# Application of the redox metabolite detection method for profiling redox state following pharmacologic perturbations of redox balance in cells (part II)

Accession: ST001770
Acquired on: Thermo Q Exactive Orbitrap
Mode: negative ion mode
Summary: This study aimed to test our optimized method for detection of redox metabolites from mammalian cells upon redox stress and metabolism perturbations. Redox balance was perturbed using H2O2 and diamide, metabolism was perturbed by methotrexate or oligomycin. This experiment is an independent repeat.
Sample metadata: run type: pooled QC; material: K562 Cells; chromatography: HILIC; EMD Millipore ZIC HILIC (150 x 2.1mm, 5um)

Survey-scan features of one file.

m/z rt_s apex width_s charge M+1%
307.112 286 1.6e7 11 1 19
229.135 286 2.6e6 6 - -
394.924 286 2.4e6 6 - -
257.936 286 1.9e6 3 - -
154.963 286 1.8e6 8 - -
335.017 286 1.6e6 16 - -
416.948 286 1.5e6 87 - -
506.949 286 1.2e6 5 - -
164.072 288 3.6e7 13 1 11
110.958 288 2.7e6 8 - -
167.005 288 2.4e6 13 - -
174.099 288 2.0e6 8 - -
229.130 288 1.4e6 8 - -
281.249 288 1.3e6 62 - -
258.999 288 1.2e6 6 - -
138.002 288 1.2e6 8 - -
181.992 290 1.9e6 13 - -
130.051 290 1.7e6 11 - -
426.937 290 1.1e6 17 - -
561.992 292 2.5e6 11 - -
166.018 295 2.1e6 13 - -
181.051 297 3.9e6 15 - -
167.035 299 2.3e6 15 - -
154.985 301 1.3e6 13 - -
269.039 303 3.9e6 21 1 17
812.924 303 3.0e6 34 1 35
494.891 303 1.2e6 33 - -
319.003 304 1.7e6 26 - -
228.013 305 6.3e7 23 1 14
272.002 305 3.0e7 23 1 14
198.015 305 1.6e7 26 1 12
363.997 305 1.3e7 30 - -
276.017 305 1.0e7 28 1 8
126.986 305 1.4e6 28 - -
758.971 307 1.8e7 32 1 36
230.008 309 2.9e6 22 - -
362.994 310 8.5e7 31 - -
275.013 310 7.5e7 30 - -
245.015 310 7.4e6 29 - -
364.989 310 3.5e6 31 - -
277.009 310 3.2e6 32 - -
364.999 310 2.0e6 26 - -
170.020 310 1.8e6 26 - -
89.024 316 1.0e7 6 - -
131.091 316 3.7e6 6 - -
760.969 318 3.1e6 34 - -
217.021 318 1.9e6 34 - -
129.019 318 1.4e6 30 - -
726.997 320 9.4e6 26 1 34
130.087 322 1.2e8 15 1 0
131.091 322 7.8e6 13 1 3
94.981 322 1.5e6 71 - -
137.105 322 1.4e6 15 - -
160.062 324 1.4e6 24 - -
553.004 327 1.2e6 26 1 20
89.021 329 3.1e6 11 - -
89.022 329 2.2e6 6 - -
89.024 331 4.6e8 6 - -
187.042 333 1.0e7 28 1 6
186.046 333 2.6e6 28 - -
89.024 335 4.8e8 9 1 3
129.019 335 2.1e6 6 - -
87.009 335 1.2e6 34 - -
166.055 337 1.3e6 86 - -
89.025 342 4.3e8 11 - -
89.022 344 2.4e6 13 - -
128.035 346 1.2e6 41 - -
130.087 348 7.9e7 17 1 6
89.027 348 2.3e6 13 - -
89.024 350 2.9e8 11 - -
89.028 352 1.4e6 19 - -
89.024 363 5.8e7 9 - -
203.083 367 8.8e6 19 1 12
148.044 367 6.0e6 17 1 6
89.024 370 2.6e7 13 - -
254.016 374 8.1e6 17 - -
236.005 378 1.8e6 18 1 7
217.083 380 1.4e6 11 1 8
320.063 383 1.2e7 8 1 12
302.052 383 7.9e6 6 1 12
142.999 383 3.9e6 11 1 10
129.032 383 1.4e6 6 - -
279.060 384 3.8e6 8 1 11
651.092 384 2.1e6 8 1 32
386.974 384 1.7e6 10 1 15
128.035 385 5.7e8 9 1 5
364.992 385 1.5e8 7 1 16
153.997 385 6.2e6 11 1 5
173.009 385 5.2e6 11 1 8
257.078 385 4.1e6 5 1 8
752.977 385 3.5e6 9 1 41
730.993 385 2.9e6 9 - -
165.997 385 2.1e6 11 1 11
373.018 385 1.5e6 5 1 7
189.004 385 1.2e6 13 - -
321.001 386 3.4e6 9 1 17
274.000 387 2.1e7 8 1 13
230.011 387 5.9e6 8 1 12
123.999 387 3.1e6 9 1 5
241.021 387 2.8e6 8 1 10
150.002 387 1.8e6 9 - -
150.017 387 1.6e6 13 - -
197.031 387 1.6e6 9 1 14
167.005 387 1.5e6 11 - -
155.010 387 1.3e6 9 - -
254.016 391 6.1e6 10 1 7
236.005 391 1.5e6 11 1 9
146.046 393 9.3e6 13 1 6
189.041 398 2.6e6 11 1 7
320.063 400 2.0e6 20 - -
243.062 401 1.6e6 14 1 9
126.905 402 2.4e6 11 - -
302.052 402 1.2e6 21 1 14
75.009 413 1.1e6 11 - -
116.072 415 1.9e7 13 - -
166.055 417 1.1e6 15 - -
151.026 420 5.4e6 13 1 5
94.981 420 1.5e6 78 - -
89.025 426 2.7e6 35 - -
333.019 428 2.6e6 16 1 16
129.019 430 9.6e6 67 - -
166.055 433 1.1e6 28 1 7
114.056 435 3.6e7 13 1 6
121.030 439 1.4e6 24 - -
173.009 443 2.9e6 52 1 7
151.061 443 2.4e6 15 1 6
348.964 443 1.5e6 16 1 10
383.123 445 2.0e6 12 1 20
180.067 446 2.6e7 15 1 10
261.062 446 2.5e6 16 1 11
142.999 446 1.5e6 19 1 7
202.049 446 1.2e6 22 1 10
105.019 448 6.2e6 6 1 4
179.056 448 1.2e6 15 - -
149.046 452 1.3e6 15 1 5
128.035 454 1.3e6 7 - -
128.035 467 1.2e6 13 - -
129.019 469 7.7e6 33 - -
165.020 469 7.3e6 41 1 8
147.030 469 3.2e6 67 1 6
121.030 469 2.8e6 54 1 7
94.981 469 1.5e6 22 - -
226.997 469 1.1e6 24 1 6
89.024 472 3.4e6 30 - -
367.106 472 2.9e6 14 1 14
179.056 472 1.4e6 20 1 6
71.014 474 1.8e6 17 1 4
190.036 474 1.7e6 33 1 6
113.024 474 1.4e6 15 1 6
327.057 478 4.8e6 13 1 12
287.052 480 2.9e6 14 1 12
323.080 480 1.9e6 12 1 10
167.021 487 8.5e6 13 1 5
355.053 487 3.2e6 14 1 12
335.050 487 1.3e6 8 1 9
359.049 488 1.2e6 9 1 11
331.054 489 2.2e6 8 1 14
163.025 491 2.9e7 17 1 5
485.020 491 1.4e6 9 1 17
353.090 492 1.3e6 12 1 11
103.004 493 6.8e6 13 1 4
307.048 493 2.2e6 9 1 10
245.043 493 1.7e6 11 1 6
325.095 494 2.1e6 11 1 12
135.030 495 4.4e7 15 1 4
181.072 495 1.3e7 13 1 7
279.053 495 3.4e6 10 1 8
106.996 498 2.9e6 13 1 8
184.961 498 1.3e6 13 - -
634.992 499 9.6e6 12 1 25
656.974 499 2.8e6 14 1 29
316.991 500 9.2e7 15 1 10
197.987 500 6.9e7 17 1 7
153.997 500 9.9e6 17 1 8
320.998 500 1.5e6 14 1 8
89.024 502 2.6e6 11 - -
185.969 502 2.6e6 17 1 5
338.973 502 2.0e6 19 1 13
229.959 502 1.8e6 14 1 8
117.019 502 1.4e6 17 - -
98.967 502 1.1e6 6 - -
507.003 502 1.1e6 17 1 15
270.946 503 2.7e6 12 1 10
96.970 504 7.2e6 13 - -
189.004 504 1.7e6 26 - -
145.014 508 1.4e8 13 1 6
217.048 508 3.2e6 21 1 10
98.967 508 3.0e6 9 - -
180.991 508 1.8e6 11 - -
229.000 508 1.3e6 16 1 9
115.004 510 3.9e6 11 1 5
128.035 510 1.7e6 43 - -
142.999 513 1.1e7 19 1 6
190.036 513 5.1e6 13 1 8
87.009 513 2.7e6 17 - -
112.988 513 2.4e6 19 1 5
118.051 513 2.3e6 9 - -
210.983 513 2.3e6 21 1 8
92.928 513 1.7e6 13 - -
290.088 513 1.7e6 8 1 16
